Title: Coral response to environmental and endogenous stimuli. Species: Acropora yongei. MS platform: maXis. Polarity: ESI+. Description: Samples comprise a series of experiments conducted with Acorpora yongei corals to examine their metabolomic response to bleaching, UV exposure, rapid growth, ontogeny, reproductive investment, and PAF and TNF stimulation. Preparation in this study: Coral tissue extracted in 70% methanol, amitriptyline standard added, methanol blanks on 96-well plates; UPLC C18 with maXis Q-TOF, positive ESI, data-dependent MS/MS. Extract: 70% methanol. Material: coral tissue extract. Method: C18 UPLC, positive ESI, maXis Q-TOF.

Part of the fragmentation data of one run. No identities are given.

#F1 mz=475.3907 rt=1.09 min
strong (>30%): 223.0626 207.0704 473.3195 201.0630 200.0607
medium (5-30%): 224.0632 357.0183 225.0755 242.0852 334.8018 208.0663 238.9033 331.3841 340.8042 358.8142 376.8320 473.1732 173.1385 339.2225 371.2050 283.1075 430.8359 202.0640 218.9327 326.8890 162.0083 301.8482 272.8748

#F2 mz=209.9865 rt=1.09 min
strong (>30%): 88.9540 115.9701 133.9784 142.9860 122.9501 134.9445 140.9636 124.9735 158.9676
medium (5-30%): 97.9914 106.9625 176.9817 116.9314 178.9175 154.9586 182.9684 118.9365 179.9658 165.0648 148.9218 125.9809 131.9720 136.9448 174.9764 139.9279 152.9535 168.9223 132.9088

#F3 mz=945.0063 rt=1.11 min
strong (>30%): 944.9962 818.0545 413.2523 833.3287 790.6248 779.4172 937.8731 910.1370 648.7914 732.5453 784.1302 915.3920
medium (5-30%): 84.9273 818.2708 926.5106

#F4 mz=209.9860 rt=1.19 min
strong (>30%): 97.9590 152.9536 176.9856 158.9754 172.9702 115.9691 140.9593 88.9542 124.9750 134.9472 150.9543
medium (5-30%): 142.9857 160.9082 116.9368 169.0983 184.9768 133.9820 168.9301 196.9298 106.9647 110.9767 122.9477 146.0050 154.9587 125.9787 186.9351 120.9828 120.9426

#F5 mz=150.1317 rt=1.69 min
strong (>30%): 135.1049 134.0994 116.9326
medium (5-30%): 120.0796 136.1079 134.9610 98.9799 124.0164 106.0617

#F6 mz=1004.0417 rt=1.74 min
strong (>30%): 943.9819
medium (5-30%): 945.0070 495.7483 183.1031 649.4664 442.2959 942.7133 799.1710 945.0555 223.0926 921.9858 946.0219 825.6661 750.5925 805.3659 944.1559

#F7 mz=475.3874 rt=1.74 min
strong (>30%): 223.0643 207.0708 473.3201
medium (5-30%): 455.1620 414.2766 459.4860 424.1579 132.9020 354.3349 363.8192 408.8466 388.9113 473.1778 209.0671 338.3729 133.0511 207.0348 225.0640 149.0461 282.9637 460.6726 311.1823 340.3526 167.0601 280.8786 342.3712 412.9453 208.0765

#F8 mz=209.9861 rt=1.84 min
strong (>30%): 124.9748 133.9795 106.9641 97.9602 116.9365
medium (5-30%): 88.9550 121.9594 115.9720 143.9850 122.9538 172.9711 154.9637 169.9172 111.9622 177.9932 149.9072 205.9282 156.9744 103.0541 138.9562 140.9233 142.9861 148.9512 163.9610 152.9537 158.9691 168.9665 136.9473

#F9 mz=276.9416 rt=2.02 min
strong (>30%): 180.9494 134.9433
medium (5-30%): 194.9358 152.9487 176.1262 214.8998 230.9333 162.9398 205.9196 231.9374 185.9037 212.9153 204.9042 236.9450 209.9458 228.9031 248.9487 219.9028 111.0124 221.9201 204.9811 261.9345 213.9264 223.1848 237.9484 152.0566 198.9554 211.8967

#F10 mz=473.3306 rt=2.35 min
strong (>30%): 223.0633 207.0663
medium (5-30%): 167.0577 224.0670 149.0461 296.3517 375.8476 200.0593 363.8456 202.0652 360.2596 327.2202 178.1285 351.9040 225.0736 268.1321 338.8892 129.1072 221.0906 356.3268 366.8888 453.8084 378.8320 378.8669 351.1838 413.2584 150.0070 407.8452

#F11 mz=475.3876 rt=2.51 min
strong (>30%): 223.0643 167.0592 225.0834 207.0690 473.3176
medium (5-30%): 149.0490 209.0627 225.0599 200.0604 279.8952 133.0488 392.8178 342.2088 212.9202 367.3575 208.0763 199.0550 406.8125 270.1238 337.1582 387.8636 394.9546 423.8746 359.0176 382.8786 465.8293 129.1116 356.0147

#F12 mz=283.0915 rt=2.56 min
strong (>30%): 136.0633
medium (5-30%): 262.9420 236.0145 165.0775 269.9274 252.9145 242.9090 260.9139 185.9035 194.9034 163.9722 164.9651 243.9062 197.0554 204.9838 165.9224 137.0170 185.0119 216.9496 130.0904 176.9749 213.8739 233.8974 261.9182 137.0672 236.9663 173.0940 197.0923

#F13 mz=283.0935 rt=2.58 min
strong (>30%): 136.0636
medium (5-30%): 200.9463 213.9203 269.9290 167.0033 251.9277 215.8926 115.9730 221.9251 224.8940 155.9187 205.0492 262.9312 137.0632 248.9326 189.9246 212.8912 269.3390 227.9518 223.0864 234.9302 128.9918 182.9764 97.9903 181.9924 143.9895 194.9101 199.0017

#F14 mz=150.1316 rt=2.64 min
strong (>30%): 135.1056
medium (5-30%): 134.0974 136.1103 116.9319 120.0814 107.9638 150.1313 91.0570 136.9752 106.0657
weak (<5%): 109.0937 134.9401 107.0724 148.1191

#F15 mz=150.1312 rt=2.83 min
strong (>30%): 135.1065 134.0973 120.0827 136.1087
medium (5-30%): 150.1290 138.9503 108.0879 132.0772 88.9556 92.0472 119.0758 116.9349 122.0274 121.0855 122.0978 106.0636 130.0654 118.9582 134.9401 107.0888
weak (<5%): 135.9638

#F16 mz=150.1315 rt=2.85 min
strong (>30%): 135.1063 134.0972 120.0832
medium (5-30%): 119.0738 134.9412 136.1096 150.1282 122.0986 133.8489 134.0055 122.0605 118.0635 121.0862 108.0756 148.1115 115.9668 91.0609 107.0724 137.1150
weak (<5%): 116.9336 94.0687 104.0139 106.0698 101.9539 120.8629 120.1115 136.9371 138.0417

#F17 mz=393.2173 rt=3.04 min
strong (>30%): 269.9179 194.9132 276.8959 297.8441 137.1127 116.0740 169.0967 177.0333 120.0821 179.1074 149.0303 334.8678 294.9015 319.2418 315.3671 104.0505 260.1917 271.8832 231.8902 312.9114 121.0863 331.2287 247.1246 310.1652 276.9204 230.9335 251.0444 267.9532

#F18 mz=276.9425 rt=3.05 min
strong (>30%): 134.9431 152.9520
medium (5-30%): 222.9322 162.9446 197.8946 209.9574 138.9294 156.9894 112.1118 183.9032 126.0279 202.9320 212.9467 216.9476 239.9382 252.9557 198.9661 185.8983 101.9520 188.9881 238.8913 182.9478 200.9551 156.0806 193.9225 144.0996 213.1355 142.0216

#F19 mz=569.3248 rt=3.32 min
strong (>30%): 408.9070 416.9058 197.9785 226.1528 365.1413 438.2932 467.3085 497.4734 396.8636 414.0217 482.9594 269.1466 394.8166 492.8148 567.2687 226.1228 215.0339 406.8170 467.8206 549.1339 276.1491 378.1816 415.8256 443.7913 356.8868 484.0272 326.2346 344.1945

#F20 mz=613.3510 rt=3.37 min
strong (>30%): 535.9091 173.1280 447.1599 519.2660 389.1898 554.4068 431.1954 352.1317 394.1642 478.8133 197.1560 421.2976 553.8025 162.0159 570.8195 413.2525 556.3016 485.5080 405.7979 449.8192 567.8611 525.7530 287.1299 493.1460 247.0899 456.3216 547.3444 548.7653

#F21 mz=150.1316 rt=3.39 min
strong (>30%): 135.1057 134.0983 120.0808
medium (5-30%): 116.9334 150.1284 136.1088 107.0754 106.0719 134.9420 123.0695 122.0143 121.0826 120.9417 136.9309
weak (<5%): 134.0377 139.0724

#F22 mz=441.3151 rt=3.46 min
strong (>30%): 185.1663 213.1604 116.0718
medium (5-30%): 214.1652 186.1722 230.1553 229.1600 199.1809 273.8488 309.0934 140.1069 330.9278 363.8684 348.1843 316.9592 361.0381 312.8773 388.3580 303.8917 331.6704 364.9131 389.1506 362.8858 118.0786 303.0527 347.2380 359.2593 198.0849

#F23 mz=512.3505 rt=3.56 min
strong (>30%): 171.1134 284.1967 199.1820
medium (5-30%): 487.7646 344.0301 436.1230 143.1201 341.1533 368.3196 229.1547 116.0713 237.0030 280.9084 471.8408 228.1262 458.3303 185.1310 172.1110 117.0730 358.1209 239.1781 387.3388 157.1339 440.2764 237.1593 336.8661 162.9672 211.1844

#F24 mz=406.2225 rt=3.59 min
strong (>30%): 358.7084 124.0826 339.8860 148.0705 148.1238 380.8718 188.0996 312.1903 327.8790 403.1999 280.8716 343.9930 305.1103 350.9225 340.2289 291.8974 327.6917 323.8590 361.6658 281.9733 359.2514 362.8741 114.9679 223.8569 278.9969 253.1579 218.8943 301.8549

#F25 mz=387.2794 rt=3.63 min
strong (>30%): 205.1323
medium (5-30%): 178.1201 206.1363
weak (<5%): 196.1269 292.9085

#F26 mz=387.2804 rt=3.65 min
strong (>30%): 205.1328
medium (5-30%): 178.1210 206.1372 179.1244
weak (<5%): 223.1417

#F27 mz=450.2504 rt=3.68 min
strong (>30%): 370.8830 323.2303 188.1052 352.2549 384.1805 310.9189 384.9259 133.0832 415.0222 388.2127 416.9096 199.9912 341.2305 357.8611 128.9895 334.8565 356.9054 343.3402 393.8205 417.4177 359.1384 414.8520 288.1390 447.7491 329.9003 432.8665 401.1528 293.9071

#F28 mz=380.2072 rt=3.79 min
strong (>30%): 277.1720 319.1857
medium (5-30%): 211.9631 354.8706 170.0805 260.8756 224.9303 302.8794 235.1775 272.8846 207.0604 268.9016 294.9076 290.9022 231.1873 357.2326 372.8940 262.9369 179.0646 226.9225 295.1895 313.1997 314.1627 140.0409 210.0782 266.1609 273.1998 350.8854

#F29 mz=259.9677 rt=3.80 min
strong (>30%): 236.9474 124.9754 214.9521 237.9461
medium (5-30%): 200.9268 254.9590 218.9384 230.9211 234.9425 163.9566 244.9485 157.9257 115.9709 161.9044 198.9328 210.9531 194.9135 101.9518 190.0892 217.0569 133.9824 178.9288 187.1102 194.9713 216.9261 238.9433 97.9923 183.1138

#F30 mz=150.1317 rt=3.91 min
strong (>30%): 135.1052 134.0967
medium (5-30%): 120.0819 136.1067 150.1279 134.9433 116.9302 106.0533 115.0576 108.0866 119.0754 93.0753
weak (<5%): 94.0667 120.1092

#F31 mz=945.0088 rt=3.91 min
strong (>30%): 897.5904 813.1780 545.2742 839.9312 944.9965 697.9942 757.7349 611.7631 672.2518 207.1062 135.0024 941.7289 764.6697 392.2107 334.1721 853.8016 917.3801 790.8319 843.7307 702.3703 833.1104 560.2936 730.3870 830.7340
medium (5-30%): 389.1229 817.7187

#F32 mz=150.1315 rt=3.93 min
strong (>30%): 135.1051 134.0966 120.0817
medium (5-30%): 136.1113 150.1285 133.0809 122.0692 116.9333 139.0606 108.0838 93.0734 121.0861 117.0687 132.9432 148.1094 92.0586 125.0890 106.0636 132.0818 105.0658 137.9691 90.9773 147.1374 115.0534 121.9659

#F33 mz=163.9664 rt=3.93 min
strong (>30%): 133.9786 124.9747 115.9708 88.9542
medium (5-30%): 97.9568 106.9650 133.0534 118.0700 134.9840 139.9515 163.9651 116.9654 118.9387 125.0801 142.9825 107.9597 147.1084 154.9556 92.0300 142.9471 122.0167 141.0058 135.1066 136.9425 104.0077 159.0180 121.9703 121.9241

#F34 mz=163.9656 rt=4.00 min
strong (>30%): 133.9804 115.9712 97.9583 124.9745 104.0057 145.9521 142.9859 135.1066 134.9432
medium (5-30%): 143.1860 127.9395 89.9552 125.9854 134.9771 108.9628 106.9625 88.9572 96.9765 97.9963 101.9861 134.9933 124.0717 136.9775 100.9357 140.0316 162.1096 143.1622 129.0235

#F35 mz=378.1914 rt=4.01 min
strong (>30%): 127.0333 185.0417
medium (5-30%): 294.9081 170.0897 243.1845 202.0676 111.0270 128.0412 276.8838 216.8969 269.9177 361.8819 182.0006 139.0348 139.0184 267.9138 208.0726 334.1942 170.9355 224.8528 126.1045 141.0494 193.0089 261.8732 112.9921 204.0560 332.3739 244.1861

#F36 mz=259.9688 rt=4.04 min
strong (>30%): 200.9268 218.9369 236.9490 212.9206 198.9222 216.9295
medium (5-30%): 172.9240 164.9323 141.9528 124.9733 200.9748 115.9689 194.9124 166.9726 202.9239 153.0177 230.9334 233.8824 163.9622 109.1062 252.9433 158.9804 210.9186 181.9926 116.9310 195.9062 147.0192 131.9767

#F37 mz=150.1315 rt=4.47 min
strong (>30%): 135.1055 134.0974 150.1281
medium (5-30%): 120.0832 136.1094 148.1095 119.0725 108.0820 78.9813 122.1013 134.9447 107.0756 109.0855 121.0906 116.9332 91.0561 118.0633 100.9597 97.9944
weak (<5%): 108.8736 136.0289

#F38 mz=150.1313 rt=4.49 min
strong (>30%): 135.1050 134.0978
medium (5-30%): 150.1290 136.1100 118.0656 117.0651 120.0802 135.1360 119.0689 93.0696 109.0874 121.0839
weak (<5%): 106.0697 134.9470 137.0100 107.0723 148.1190 91.0570 113.9609 104.0118

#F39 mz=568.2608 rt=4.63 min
strong (>30%): 277.1798 351.2161
medium (5-30%): 278.1837 137.0624 249.1862 231.1709 364.2102 352.2190 135.1159 250.1932 259.1670 109.0647 448.9926 383.2470 452.8340 388.8485 437.9080 367.8846 409.3257 221.1962 458.9230 137.1388 157.1065 451.9832 159.1160
weak (<5%): 304.3812 267.0514 432.7964

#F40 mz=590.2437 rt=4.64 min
strong (>30%): 405.2267 503.2096
medium (5-30%): 406.2264 277.1807 208.0020 476.8429 503.3098 423.2462 431.4684 483.3401 590.2422 176.9909 456.8194 231.1815 373.1979 349.2064 417.9834 189.9824 453.1517 382.8908 513.1216 521.2000 249.1904 394.8167 86.0978 471.1885 407.2386 221.0789

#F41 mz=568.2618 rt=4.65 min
strong (>30%): 277.1807 249.1882
medium (5-30%): 137.0583 351.2151 383.2454 352.2148 278.1792 250.1871 406.8407 262.8432 351.0456 277.3010 423.3750 324.9165 242.0438 150.1312 138.0673 467.2952 203.1216 236.9570 340.4147 364.2180 231.1752 448.8403 528.1420 353.2228 133.0992 241.1531

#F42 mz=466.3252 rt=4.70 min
strong (>30%): 337.2528 412.2851 319.2432 227.1439 209.1346
medium (5-30%): 158.0812 413.2877 338.2599 213.1642 227.1795 241.1979 199.1499 320.2469 185.1323 159.1175 211.1518 295.2415 223.1496 119.0868 145.1031 161.1341 107.0868 147.1197 237.1670 295.2038 212.1288 239.1797 241.1595

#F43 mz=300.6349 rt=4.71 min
strong (>30%): 222.1389 253.1360 181.0301 240.0983 234.1095 242.9036 244.9187 147.9788 180.9605 213.0861 191.0620 224.0359 91.0647 244.1312 204.0988 241.0987 272.9079 291.1639 149.1309 224.8589 235.1404 123.1226 159.1261 162.9419

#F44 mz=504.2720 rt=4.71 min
strong (>30%): 504.2655 162.0248 105.0720
medium (5-30%): 282.8902 458.0496 457.0535 351.8146 321.9606 366.9691 238.1136 343.1955 189.0291 378.8168 394.8445 234.9550 299.0853 487.2644 360.8380 161.0372 239.1866 368.8783 502.4734 300.1532 486.2451 116.0139 238.1720 502.4397 179.0461

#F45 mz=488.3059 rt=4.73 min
strong (>30%): 470.3056 317.9842 308.9044 214.0604 285.1003 320.8973 298.0227 370.8834 354.1815 312.9148 209.0787 470.2812 395.2519 472.2995 287.1133 294.9011 337.1075 388.9467 393.0117 308.8557 331.8881 470.2897 328.8388 303.8919 244.9083 428.8704 333.2709 388.8839

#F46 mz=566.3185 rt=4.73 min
strong (>30%): 184.0742 277.1805
medium (5-30%): 249.1867 351.2138 391.2973 295.1848 409.0037 353.8744 321.1897 152.9586 490.4938 325.2650 388.3425 129.1004 414.3215 200.1434 534.2799 344.9021 173.0287 294.9011 376.8091 381.3387 420.8283 124.9978 345.8600 409.8695 440.9076 306.8584

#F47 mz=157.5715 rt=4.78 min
strong (>30%): 133.9796
medium (5-30%): 115.9710 88.9513 142.9851 124.9736 106.9634 143.9897 122.9504 111.0429 112.9604 109.0002 120.9264 125.9734 116.9351 150.9836 138.9476 139.9492 152.0198 140.9587 97.0686 135.9476 109.0688 111.9601 135.0789

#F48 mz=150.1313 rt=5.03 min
strong (>30%): 135.1054 134.0983 120.0823
medium (5-30%): 150.1280 136.1087 116.9375 107.0733 106.0654 108.0797 133.0856 133.1017 136.8891 103.0561 117.0581 119.0756
weak (<5%): 104.0505 137.0079 94.0678 122.1011 137.1081 116.0461 148.1095 121.0837 134.9495 107.9536

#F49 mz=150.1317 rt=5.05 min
strong (>30%): 135.1055 134.0983
medium (5-30%): 136.1076 120.0821 150.1284
weak (<5%): 136.9427 107.0729 122.0825 116.9344 100.9397 93.0678

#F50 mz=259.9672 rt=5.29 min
strong (>30%): 200.9232 236.9468
medium (5-30%): 216.9297 217.9297 133.9788 201.9261 218.9337 198.9174 222.9319 245.1167 254.7977 98.9877 248.9421 97.9607 185.0443 193.9250 254.9599 199.9208 237.9445 224.9123 234.9507 98.9600 202.9232 134.9447 221.9435 223.0924 252.9617 112.1159

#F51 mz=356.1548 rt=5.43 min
strong (>30%): 276.1292 156.0376 275.1247 228.0565 293.0538 237.0659 233.0256 200.0484 161.0712 131.0038 311.0636 130.0791 266.1221 294.0623
medium (5-30%): 217.0381 215.0252 182.0418 191.0234 312.8732 177.0041 213.0105 225.0319 315.1621 95.0518 195.1046 196.0877 288.9472 91.0590
